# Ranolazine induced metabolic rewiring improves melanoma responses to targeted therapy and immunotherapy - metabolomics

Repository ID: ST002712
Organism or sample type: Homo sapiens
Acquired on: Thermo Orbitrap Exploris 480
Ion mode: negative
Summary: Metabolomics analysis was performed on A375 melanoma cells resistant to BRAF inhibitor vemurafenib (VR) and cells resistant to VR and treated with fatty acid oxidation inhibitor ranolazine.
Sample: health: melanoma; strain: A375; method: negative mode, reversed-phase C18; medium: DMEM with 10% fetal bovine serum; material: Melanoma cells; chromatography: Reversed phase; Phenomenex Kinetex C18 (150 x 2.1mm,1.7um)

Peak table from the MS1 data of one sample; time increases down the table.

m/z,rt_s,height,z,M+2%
809.519,176,4.3e5,1,15
646.454,176,9.2e4,-,-
113.024,176,7.2e4,-,-
884.538,176,6.7e4,-,-
389.334,176,5.6e4,-,-
97.327,176,5.4e4,-,-
961.475,176,2.3e5,1,-
365.231,176,1.4e5,-,-
671.466,176,1.2e5,-,-
509.349,176,6.3e4,-,-
145.052,176,3.1e5,-,-
173.083,176,2.8e5,-,-
185.083,176,2.2e5,-,-
161.046,176,1.0e5,-,-
201.077,176,8.8e4,-,-
140.986,176,8.5e4,-,-
381.338,177,1.2e5,-,-
917.537,177,1.1e5,-,-
393.286,177,5.8e4,-,-
429.213,177,7.1e5,1,-
92.838,177,4.2e5,-,-
446.242,177,1.1e5,-,-
160.937,177,8.3e4,-,-
458.229,177,8.1e4,-,-
808.513,177,6.7e4,-,-
277.184,177,5.4e4,-,-
129.019,177,1.1e5,-,-
98.025,177,7.3e4,-,-
403.140,177,6.1e4,-,-
469.284,177,8.6e4,-,-
392.317,177,8.1e4,-,-
117.932,177,6.2e4,-,-
223.028,177,5.5e4,-,-
457.226,178,2.7e5,-,-
377.290,178,2.6e5,-,-
455.211,178,2.0e5,-,-
111.000,178,6.4e4,-,-
84.009,178,6.4e4,-,-
688.581,178,6.2e4,-,-
127.040,178,6.1e4,-,-
97.327,178,5.3e4,-,-
598.369,178,5.3e4,-,-
116.925,178,1.6e5,-,-
97.323,178,1.0e5,-,-
273.098,178,5.9e4,-,-
185.155,178,5.4e4,-,-
470.261,178,2.1e5,1,-
525.201,178,6.6e4,-,-
299.045,178,5.8e4,-,-
428.204,178,5.7e4,-,-
443.242,178,6.5e5,1,-
311.296,178,4.2e5,1,-
389.325,178,3.1e5,-,-
103.040,178,7.4e4,-,-
240.077,178,7.2e4,-,-
125.900,178,6.4e4,-,-
138.020,178,5.3e4,-,-
97.323,179,1.3e5,-,-
478.294,179,1.1e5,-,-
641.590,179,8.6e4,-,-
612.386,179,7.7e4,-,-
331.264,179,6.9e4,-,-
91.312,179,6.3e4,-,-
641.573,179,1.9e5,1,-
365.229,179,1.2e5,-,-
313.079,179,9.2e4,-,-
215.033,179,5.2e4,-,-
160.937,179,7.4e4,-,-
97.323,180,1.3e5,-,-
298.156,180,1.3e5,-,-
329.288,180,1.3e5,-,-
172.958,180,9.6e4,-,-
513.366,180,6.7e4,-,-
168.989,180,8.6e4,-,-
901.572,180,8.0e4,-,-
287.994,180,6.2e4,-,-
112.986,181,6.7e5,-,-
127.001,181,5.0e5,-,-
429.213,181,6.0e5,1,-
593.373,181,3.9e5,-,-
441.263,181,3.7e5,1,47
397.254,181,3.2e5,-,-
419.151,181,2.5e5,-,-
569.329,181,2.0e5,1,45
669.299,181,1.8e5,1,-
761.533,181,1.6e5,-,-
337.311,181,1.4e5,-,-
256.997,181,1.3e5,-,-
705.571,181,1.3e5,-,-
424.274,181,9.9e4,-,-
128.035,181,9.9e4,-,-
215.051,181,9.5e4,-,-
97.328,181,8.9e4,-,-
787.549,181,8.9e4,-,-
461.203,181,8.5e4,-,-
73.030,181,7.7e4,-,-
771.518,181,7.4e4,-,-
257.103,181,7.4e4,-,-
732.482,181,7.3e4,-,-
890.577,181,7.2e4,-,-
618.485,181,7.2e4,-,-
597.350,181,7.1e4,-,-
458.229,181,6.5e4,-,-
823.534,181,5.9e4,-,-
580.360,181,5.7e4,-,-
98.619,181,5.6e4,-,-
341.270,181,2.6e5,1,44
215.093,181,1.6e5,-,-
115.004,181,7.9e4,-,-
243.160,181,7.5e4,-,-
207.106,181,7.5e4,-,-
378.294,181,6.9e4,-,-
237.098,181,5.9e4,-,-
466.310,181,5.7e4,-,-
521.397,181,5.4e4,-,-
373.279,181,5.4e4,-,-
143.991,182,1.2e5,-,-
97.328,182,6.6e4,-,-
229.108,182,5.7e4,-,-
298.070,182,5.2e4,-,-
615.360,182,1.3e5,-,-
536.406,182,6.3e4,-,-
131.036,182,5.7e5,-,-
65.015,182,5.1e5,-,-
157.052,182,3.6e5,-,-
159.067,182,3.5e5,-,-
171.067,182,3.2e5,-,-
66.010,182,1.2e5,-,-
185.082,182,6.5e4,-,-
69.009,182,6.4e4,-,-
277.184,183,5.2e4,-,-
367.253,183,9.0e4,-,-
171.139,183,8.1e4,-,-
97.328,183,7.4e4,-,-
201.077,183,6.6e4,-,-
391.315,183,6.4e5,-,-
659.372,183,5.4e5,1,29
135.895,183,4.5e5,-,-
669.401,183,3.0e5,1,15
741.331,183,2.9e5,1,-
389.326,183,2.4e5,-,-
686.391,183,2.1e5,1,-
357.280,183,1.1e5,-,-
538.377,183,7.8e4,-,-
107.923,183,5.7e4,-,-
182.989,184,1.6e5,-,-
443.211,184,1.3e5,-,-
458.229,184,7.2e4,-,-
748.522,184,5.8e4,-,-
491.359,184,8.4e4,-,-
467.314,184,1.2e5,-,-
121.029,185,1.3e5,-,-
80.917,185,9.3e4,-,-
125.900,185,5.7e4,-,-
599.526,185,5.5e5,1,-
537.384,185,3.9e5,-,-
180.034,185,3.5e5,-,-
495.318,185,2.8e5,-,-
879.636,185,2.3e5,1,-
914.585,185,1.9e5,1,-
897.813,185,1.5e5,-,-
596.348,185,1.5e5,-,-
393.295,185,1.4e5,-,-
807.602,185,1.4e5,1,-
242.176,185,1.4e5,-,-
446.170,185,1.1e5,-,-
513.356,185,9.6e4,-,-
661.527,185,9.0e4,-,-
515.282,185,8.2e4,-,-
655.457,185,8.0e4,-,-
411.234,185,7.5e4,-,-
663.506,185,5.4e4,-,-
293.207,185,5.2e4,-,-
355.158,185,1.2e5,-,-
315.189,185,1.2e5,-,-
789.592,185,1.1e5,1,-
201.906,185,1.1e5,-,-
468.282,185,9.7e4,-,-
149.995,185,7.8e4,-,-
93.001,185,6.7e4,-,-
533.455,185,6.6e5,1,-
275.054,185,5.3e5,1,42
301.239,185,5.0e5,1,-
323.220,185,4.4e5,1,-
313.192,185,4.1e5,-,-
161.914,185,4.0e5,-,-
65.059,185,3.9e5,-,-
340.210,185,1.8e5,-,-
485.271,185,1.6e5,-,-
65.170,185,1.2e5,-,-
395.151,185,1.1e5,-,-
822.649,185,1.1e5,-,-
392.284,185,1.1e5,-,-
65.057,185,9.7e4,-,-
848.665,185,9.6e4,-,-
398.258,185,8.7e4,-,-
68.171,185,8.2e4,-,-
755.527,185,8.1e4,-,-
369.259,185,7.6e4,-,-
688.581,185,7.6e4,-,-
